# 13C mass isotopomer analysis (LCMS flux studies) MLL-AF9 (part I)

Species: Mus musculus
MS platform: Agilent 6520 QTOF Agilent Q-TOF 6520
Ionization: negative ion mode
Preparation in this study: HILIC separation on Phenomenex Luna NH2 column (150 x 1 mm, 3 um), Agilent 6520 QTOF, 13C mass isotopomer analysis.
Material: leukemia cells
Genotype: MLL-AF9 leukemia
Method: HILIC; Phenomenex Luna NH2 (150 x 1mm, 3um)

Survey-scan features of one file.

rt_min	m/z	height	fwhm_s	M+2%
1.44	751.547	1.8e4	54	-
1.46	700.528	3.2e4	63	-
1.46	726.544	1.1e4	43	-
1.46	629.492	6.2e3	53	-
1.49	750.544	3.7e4	53	-
1.51	449.172	1.6e4	5	37
1.53	421.141	8.6e3	6	-
1.56	345.089	9.1e3	10	-
1.58	247.040	1.8e4	11	42
1.58	274.051	5.9e3	9	-
1.61	172.957	1.5e4	11	11
1.63	286.911	8.0e3	10	-
1.64	232.924	2.4e4	9	-
1.64	128.892	1.4e4	7	107
1.64	208.934	1.4e4	11	-
1.64	154.946	8.6e3	9	-
1.64	210.932	6.8e3	11	-
1.64	132.886	6.0e3	6	-
1.64	616.237	5.9e3	15	-
1.66	217.003	9.6e3	11	-
1.71	539.252	2.2e4	6	14
1.74	497.252	6.7e3	11	53
1.81	465.163	6.7e3	13	-
1.83	695.311	2.4e4	13	14
1.84	671.267	3.4e4	14	41
1.84	223.027	1.4e4	28	-
1.84	205.158	9.5e3	13	-
1.86	389.290	4.5e5	17	-
1.86	431.302	2.5e4	12	-
1.86	407.256	2.3e4	16	-
1.86	409.266	1.9e4	16	31
1.86	433.315	1.4e4	14	-
1.86	313.078	1.2e4	16	-
1.88	445.186	8.8e4	16	6
1.88	473.217	6.8e4	15	7
1.88	421.142	5.8e4	24	36
1.88	449.172	4.8e4	19	39
1.88	742.539	1.4e4	15	22
1.88	239.058	1.4e4	26	-
1.89	255.231	3.6e4	16	3
